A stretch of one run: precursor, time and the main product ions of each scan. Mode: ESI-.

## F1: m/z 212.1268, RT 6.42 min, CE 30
   Ion m/z  rel. int.
=====================
    92.049        290
   136.042        239
   141.000        289
   146.096        450
   148.112        999
   156.011        220
   212.123         59

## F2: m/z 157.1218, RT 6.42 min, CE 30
   Ion m/z  rel. int.
=====================
    75.007         59
    89.023         30
    93.052         55
    96.975         30
    98.938        167
   113.097         33
   113.925        726
   122.898         28
   157.122        999

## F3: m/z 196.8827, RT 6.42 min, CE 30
   Ion m/z  rel. int.
=====================
   104.428        459
   154.946        999
   176.929        776

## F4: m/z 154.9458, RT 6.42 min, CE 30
   Ion m/z  rel. int.
=====================
    72.991         61
    85.363         15
   135.282         14
   154.946        999

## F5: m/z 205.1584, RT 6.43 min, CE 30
   Ion m/z  rel. int.
=====================
    82.097         14
   132.149         15
   201.593         26
   205.158        999

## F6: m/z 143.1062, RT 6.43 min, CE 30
   Ion m/z  rel. int.
=====================
    93.644        641
   121.635        510
   129.292        615
   143.106        999

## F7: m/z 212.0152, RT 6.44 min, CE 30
   Ion m/z  rel. int.
=====================
    92.049        294
   134.026         54
   136.042        217
   141.000        309
   146.096        461
   148.112        999
   156.011        198

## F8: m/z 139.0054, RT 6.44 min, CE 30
   Ion m/z  rel. int.
=====================
    87.670         51
    96.958        999
   139.006        235

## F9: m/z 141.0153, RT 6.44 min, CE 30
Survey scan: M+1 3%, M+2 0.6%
   Ion m/z  rel. int.
=====================
   119.753        919
   137.464        999

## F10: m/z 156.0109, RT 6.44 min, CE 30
   Ion m/z  rel. int.
=====================
    78.972         33
    79.980         33
    92.049        505
   156.011        999

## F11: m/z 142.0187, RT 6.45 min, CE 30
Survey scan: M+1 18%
   Ion m/z  rel. int.
=====================
   101.525        999
   119.479        982

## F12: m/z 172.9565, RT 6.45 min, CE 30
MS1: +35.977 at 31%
   Ion m/z  rel. int.
=====================
    76.968         23
   154.946        999
   154.976         13
   172.956        211

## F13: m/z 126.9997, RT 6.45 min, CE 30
   Ion m/z  rel. int.
=====================
    72.096        999
    87.206        969

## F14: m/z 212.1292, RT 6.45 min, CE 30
   Ion m/z  rel. int.
=====================
    92.049        294
   134.026         57
   136.042        231
   141.000        325
   146.096        474
   148.112        999
   156.011        188

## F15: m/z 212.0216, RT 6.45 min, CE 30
   Ion m/z  rel. int.
=====================
    92.049        291
   134.027         63
   136.042        243
   141.000        357
   146.096        519
   148.112        999
   156.011        195

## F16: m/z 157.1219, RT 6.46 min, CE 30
   Ion m/z  rel. int.
=====================
    75.007        119
    89.023         28
    93.052         59
    96.975         53
    98.938        155
   103.993         24
   111.079         27
   113.925        702
   115.928         25
   157.122        999

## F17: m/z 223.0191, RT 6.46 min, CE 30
   Ion m/z  rel. int.
=====================
    99.004         34
   116.972         46
   141.015        999
   161.053         29
   182.454         39
   197.246        237
   214.480         30

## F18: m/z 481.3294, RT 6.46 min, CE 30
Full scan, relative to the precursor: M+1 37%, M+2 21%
   Ion m/z  rel. int.
=====================
   109.380        750
   181.116        808
   184.476        937
   202.462        999
   206.509        799

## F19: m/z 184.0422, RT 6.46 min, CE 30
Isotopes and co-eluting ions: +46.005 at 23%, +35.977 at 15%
   Ion m/z  rel. int.
=====================
    76.968         36
    94.979         26
   166.032         84
   184.042        999

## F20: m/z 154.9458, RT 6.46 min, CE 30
   Ion m/z  rel. int.
=====================
    72.992         79
    74.119         14
    74.897         14
    82.800         16
   105.213         14
   109.570         14
   154.946        999

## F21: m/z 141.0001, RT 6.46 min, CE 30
   Ion m/z  rel. int.
=====================
    90.824        999
   116.637        888
   120.536        948

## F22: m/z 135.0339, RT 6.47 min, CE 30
   Ion m/z  rel. int.
=====================
    72.716        731
    88.213        999
   109.444        666

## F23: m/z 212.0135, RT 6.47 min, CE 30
   Ion m/z  rel. int.
=====================
    92.049        287
   136.042        199
   141.000        311
   146.096        466
   148.112        999
   156.011        229
   212.014         68

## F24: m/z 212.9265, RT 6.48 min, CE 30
   Ion m/z  rel. int.
=====================
    92.049        149
    93.052        214
   136.042        185
   137.045         63
   141.000        164
   142.004        186
   147.099        491
   148.112         74
   149.115        999
   156.011         82
   157.015        128

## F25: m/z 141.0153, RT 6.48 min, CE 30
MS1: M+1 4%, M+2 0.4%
   Ion m/z  rel. int.
=====================
    86.369        744
   105.061        751
   137.210        999
   137.526        785

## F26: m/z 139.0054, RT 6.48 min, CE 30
   Ion m/z  rel. int.
=====================
    96.959        999
   115.674         57
   139.005        229

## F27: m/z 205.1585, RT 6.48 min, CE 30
   Ion m/z  rel. int.
=====================
   110.789         13
   114.872         14
   203.193         17
   205.158        999

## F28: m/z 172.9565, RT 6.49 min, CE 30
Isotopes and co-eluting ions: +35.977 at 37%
   Ion m/z  rel. int.
=====================
    76.969         15
   154.946        999
   172.956        204

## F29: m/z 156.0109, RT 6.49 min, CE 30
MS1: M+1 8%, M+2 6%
   Ion m/z  rel. int.
=====================
    78.972         32
    79.979         35
    92.049        467
   156.011        999

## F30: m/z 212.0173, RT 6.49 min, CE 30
   Ion m/z  rel. int.
=====================
    92.049        329
   134.026         62
   136.042        232
   141.000        315
   146.096        486
   148.112        999
   156.011        231
   212.015         54

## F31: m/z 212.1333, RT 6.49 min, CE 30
   Ion m/z  rel. int.
=====================
    92.049        330
   134.027         51
   136.042        241
   141.000        320
   146.096        489
   148.112        999
   156.011        216
   212.137         70

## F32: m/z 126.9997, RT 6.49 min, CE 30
   Ion m/z  rel. int.
=====================
    94.354        999
    96.981        994
   105.866        944

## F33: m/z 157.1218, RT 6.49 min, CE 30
   Ion m/z  rel. int.
=====================
    75.007        109
    87.908         31
    89.023         39
    93.052         53
    98.938        196
   113.925        767
   157.122        999

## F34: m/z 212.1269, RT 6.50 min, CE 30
   Ion m/z  rel. int.
=====================
    92.049        336
   136.042        238
   141.000        343
   146.096        540
   148.112        999
   156.011        195

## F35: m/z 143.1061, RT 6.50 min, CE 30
   Ion m/z  rel. int.
=====================
    73.285        453
    88.254        616
   104.476        434
   109.951        465
   110.794        463
   114.417        474
   143.107        999

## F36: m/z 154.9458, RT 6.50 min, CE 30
   Ion m/z  rel. int.
=====================
    72.992         69
    92.049         18
    95.794         14
   108.464         15
   116.294         15
   119.661         15
   154.946        999

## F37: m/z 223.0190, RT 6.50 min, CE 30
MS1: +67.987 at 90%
   Ion m/z  rel. int.
=====================
    82.220         52
    89.827         52
   118.678         44
   141.015        999
   197.244        247
   215.306         52

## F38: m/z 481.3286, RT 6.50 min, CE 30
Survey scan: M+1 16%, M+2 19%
   Ion m/z  rel. int.
=====================
    88.946        573
   171.130        600
   203.203        999
   350.290        775
   391.232        842

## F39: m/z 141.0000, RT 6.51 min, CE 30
   Ion m/z  rel. int.
=====================
    72.269        880
   116.425        986
   120.121        999

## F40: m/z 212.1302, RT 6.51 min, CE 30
   Ion m/z  rel. int.
=====================
    92.049        326
   134.026         47
   136.042        206
   141.000        328
   146.096        463
   148.112        999
   156.011        228

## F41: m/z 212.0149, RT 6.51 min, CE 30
   Ion m/z  rel. int.
=====================
    92.049        293
   134.026         47
   136.042        212
   141.000        339
   146.096        420
   148.112        999
   156.011        220

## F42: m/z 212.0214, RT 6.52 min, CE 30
   Ion m/z  rel. int.
=====================
    92.049        319
   134.026         68
   136.042        231
   141.000        317
   146.096        496
   148.112        999
   156.011        211

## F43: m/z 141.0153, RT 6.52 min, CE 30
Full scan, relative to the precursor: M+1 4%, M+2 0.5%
   Ion m/z  rel. int.
=====================
    70.043        847
    91.231        789
    95.405        879
    98.998        927
   112.186        999

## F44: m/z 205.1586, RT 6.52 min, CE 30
   Ion m/z  rel. int.
=====================
    71.492         12
    73.980         12
    82.449         13
    97.699         14
   149.694         15
   199.472         59
   205.158        999

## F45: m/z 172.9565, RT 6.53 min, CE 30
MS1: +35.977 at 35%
   Ion m/z  rel. int.
=====================
    76.968         23
   154.916         10
   154.946        999
   154.984         10
   172.956        212

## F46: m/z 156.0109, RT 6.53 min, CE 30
   Ion m/z  rel. int.
=====================
    78.972         15
    79.979         16
    92.049        457
   152.865          8
   156.011        999

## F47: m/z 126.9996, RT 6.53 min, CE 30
   Ion m/z  rel. int.
=====================
    79.299        891
    80.069        972
    91.729        833
    93.219        874
   109.498        920
   111.816        999

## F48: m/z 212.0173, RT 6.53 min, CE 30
   Ion m/z  rel. int.
=====================
    92.049        271
   134.026         73
   136.042        208
   141.000        280
   146.096        435
   148.112        999
   156.011        192
   212.014         62

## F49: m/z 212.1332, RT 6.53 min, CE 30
   Ion m/z  rel. int.
=====================
    92.049        321
   136.042        244
   141.000        333
   146.096        496
   148.112        999
   156.011        237

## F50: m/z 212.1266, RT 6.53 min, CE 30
   Ion m/z  rel. int.
=====================
    92.049        304
   134.026         46
   136.042        210
   141.000        340
   146.096        501
   148.112        999
   156.011        211
   212.123         51

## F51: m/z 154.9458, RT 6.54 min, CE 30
   Ion m/z  rel. int.
=====================
    72.992         60
    84.099         13
    92.283         16
   130.197         12
   146.196         14
   154.946        999

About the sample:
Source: Homo sapiens
Acquired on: Thermo Q Exactive Plus Orbitrap
Sample: material: jejunum lumen supernatant; method: CSH, negative mode; time: time point 3; factor: Time point 3
Data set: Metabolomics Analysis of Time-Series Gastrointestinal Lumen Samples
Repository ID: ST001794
